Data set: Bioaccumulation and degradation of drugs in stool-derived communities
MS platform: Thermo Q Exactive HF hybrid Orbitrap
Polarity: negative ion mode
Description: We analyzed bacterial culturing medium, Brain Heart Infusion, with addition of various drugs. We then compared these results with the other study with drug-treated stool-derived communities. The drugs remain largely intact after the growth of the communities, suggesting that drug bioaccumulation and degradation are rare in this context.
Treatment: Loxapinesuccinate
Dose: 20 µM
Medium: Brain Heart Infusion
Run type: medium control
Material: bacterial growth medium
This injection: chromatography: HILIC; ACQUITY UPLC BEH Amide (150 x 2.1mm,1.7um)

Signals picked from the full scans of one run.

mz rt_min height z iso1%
461.087 1.62 1.6e5 - -
133.612 1.62 1.6e5 - -
364.146 1.62 1.5e5 - -
240.071 1.62 1.4e5 - -
172.021 1.62 1.4e5 - -
395.035 1.62 1.4e5 - -
242.175 1.62 1.3e5 - -
277.096 1.62 9.8e5 1 17
469.231 1.62 7.5e5 1 28
82.953 1.62 7.5e5 - -
285.055 1.62 5.2e5 1 33
372.160 1.62 4.3e5 - -
505.229 1.62 4.3e5 - -
341.044 1.62 3.9e5 - -
527.182 1.62 2.3e5 - -
159.007 1.62 2.2e5 - -
614.287 1.62 2.2e5 - -
403.172 1.62 2.0e5 - -
294.120 1.62 1.8e5 - -
197.129 1.63 1.4e6 1 17
60.279 1.63 7.8e5 - -
94.994 1.63 6.6e5 - -
242.117 1.63 6.2e5 - -
376.174 1.63 5.7e5 - -
440.166 1.63 4.1e5 - -
113.006 1.63 3.9e5 - -
313.131 1.63 3.0e5 - -
358.162 1.63 2.7e5 - -
402.188 1.63 2.2e5 - -
299.016 1.63 2.0e5 - -
331.022 1.63 2.0e5 - -
139.006 1.63 1.9e5 - -
327.078 1.63 1.7e5 - -
437.241 1.63 1.7e5 - -
359.136 1.63 1.7e5 - -
120.814 1.63 1.6e5 - -
345.131 1.63 1.5e5 - -
208.028 1.63 1.4e5 - -
458.179 1.63 1.4e5 - -
60.530 1.63 1.4e5 - -
249.037 1.63 1.4e5 - -
60.280 1.64 8.3e5 - -
180.052 1.64 6.0e5 - -
387.050 1.64 5.2e5 - -
208.061 1.64 5.2e5 - -
170.023 1.64 4.4e5 - -
220.098 1.64 4.1e5 - -
107.035 1.64 3.2e5 - -
450.189 1.64 2.2e5 - -
120.811 1.64 2.1e5 - -
616.299 1.64 2.1e5 - -
313.032 1.64 1.8e5 - -
413.025 1.64 1.6e5 - -
301.012 1.64 1.6e5 - -
779.293 1.64 1.5e5 - -
167.056 1.65 4.0e5 - -
374.172 1.65 3.8e5 - -
181.017 1.65 3.4e5 - -
309.107 1.65 3.0e5 - -
273.109 1.65 2.9e5 - -
75.008 1.65 2.8e5 - -
237.007 1.65 2.6e5 - -
395.076 1.65 2.4e5 - -
583.172 1.65 1.8e5 - -
192.023 1.65 1.6e5 - -
138.019 1.65 1.4e5 - -
536.309 1.65 1.4e5 - -
285.018 1.65 1.8e5 - -
339.096 1.65 1.7e5 - -
224.005 1.65 1.5e5 - -
137.024 1.65 1.5e5 - -
404.131 1.66 3.0e5 - -
570.243 1.67 2.7e5 - -
121.297 1.67 2.1e5 - -
432.126 1.67 1.6e5 - -
232.932 1.67 1.6e5 - -
117.038 1.67 1.5e5 - -
317.088 1.67 1.5e5 - -
328.152 1.67 1.4e5 - -
342.987 1.67 1.2e6 1 13
72.268 1.67 5.0e5 - -
135.012 1.67 3.3e5 - -
299.034 1.67 3.2e5 - -
413.183 1.67 2.8e5 - -
471.174 1.67 2.8e5 - -
542.227 1.67 2.7e5 - -
421.092 1.67 2.5e5 - -
416.131 1.67 2.4e5 - -
288.109 1.67 2.4e5 - -
529.125 1.67 2.0e5 - -
391.136 1.67 1.9e5 - -
468.075 1.67 1.9e5 - -
383.991 1.67 1.6e5 - -
467.089 1.67 1.4e5 - -
327.024 1.68 1.4e6 1 11
495.118 1.68 9.1e5 1 22
200.056 1.68 7.0e5 - -
339.065 1.68 5.8e5 - -
452.131 1.68 5.2e5 - -
244.059 1.68 4.8e5 - -
379.082 1.68 4.5e5 - -
72.266 1.68 4.2e5 - -
405.115 1.68 3.9e5 - -
459.174 1.68 3.7e5 - -
518.226 1.68 3.3e5 - -
152.035 1.68 3.0e5 - -
453.082 1.68 2.4e5 - -
494.122 1.68 2.3e5 - -
373.089 1.68 2.2e5 - -
487.114 1.68 1.6e5 - -
66.143 1.68 1.5e5 - -
242.001 1.68 1.4e5 - -
110.024 1.69 7.3e5 - -
311.050 1.69 3.5e5 - -
487.132 1.69 3.0e5 - -
371.071 1.69 2.4e5 - -
361.089 1.69 2.3e5 - -
389.062 1.69 2.3e5 - -
504.185 1.69 1.9e5 - -
421.068 1.69 1.8e5 - -
184.958 1.69 1.8e5 - -
347.073 1.70 1.2e6 - -
60.766 1.70 7.7e5 - -
333.094 1.70 7.3e5 - -
60.765 1.70 5.6e5 - -
385.089 1.70 5.4e5 - -
118.040 1.70 5.3e5 - -
92.024 1.70 4.7e5 - -
136.028 1.70 4.7e5 - -
490.133 1.70 4.3e5 - -
141.019 1.70 3.1e5 - -
534.294 1.70 2.2e5 - -
234.956 1.70 2.1e5 - -
472.103 1.70 2.0e5 - -
375.116 1.70 1.8e5 - -
517.216 1.70 1.3e5 - -
379.101 1.70 1.3e6 1 15
448.158 1.70 1.0e6 1 21
322.105 1.70 7.3e5 - -
451.067 1.70 4.9e5 - -
503.200 1.70 3.5e5 - -
388.993 1.70 3.4e5 - -
381.061 1.70 3.2e5 - -
344.074 1.70 2.7e5 - -
489.184 1.70 2.3e5 - -
572.258 1.70 2.3e5 - -
507.140 1.70 2.0e5 - -
313.013 1.70 1.5e5 - -
311.991 1.71 9.3e5 - -
435.119 1.71 8.7e5 - -
61.987 1.71 7.8e5 - -
244.082 1.71 6.7e5 - -
518.145 1.71 6.2e5 - -
263.071 1.71 6.1e5 - -
262.039 1.71 5.0e5 - -
245.114 1.71 3.8e5 - -
493.125 1.71 3.2e5 - -
349.127 1.71 2.1e5 - -
296.125 1.71 1.9e5 - -
201.088 1.72 7.8e5 - -
260.114 1.72 5.6e5 - -
347.111 1.72 4.1e5 - -
370.100 1.72 3.5e5 - -
103.003 1.72 3.4e5 - -
386.132 1.72 3.4e5 - -
490.195 1.72 3.3e5 - -
292.083 1.72 2.7e5 - -
100.003 1.72 2.0e5 - -
181.036 1.72 1.9e5 - -
395.035 1.72 1.5e5 - -
232.932 1.72 1.5e5 - -
567.196 1.72 6.5e5 1 24
488.179 1.72 3.6e5 - -
335.111 1.72 3.4e5 - -
471.185 1.72 3.4e5 - -
317.978 1.72 3.0e5 - -
402.128 1.72 2.0e5 - -
476.179 1.73 7.4e5 1 20
167.082 1.73 6.7e5 - -
408.117 1.73 3.5e5 - -
200.069 1.73 2.9e5 - -
305.042 1.73 2.8e5 - -
500.179 1.73 2.0e5 - -
617.230 1.73 1.6e5 - -
435.163 1.73 1.4e5 - -
281.088 1.74 1.3e6 1 18
188.002 1.74 1.0e6 - -
78.025 1.74 9.6e5 - -
191.049 1.74 9.6e5 - -
68.995 1.74 9.5e5 - -
148.043 1.74 9.2e5 - -
155.082 1.74 8.6e5 - -
329.135 1.74 8.2e5 1 18
169.098 1.74 7.3e5 - -
399.152 1.74 5.9e5 - -
139.050 1.74 5.2e5 - -
350.051 1.74 4.0e5 - -
127.050 1.74 3.2e5 - -
273.146 1.74 3.1e5 - -
300.157 1.74 2.9e5 - -
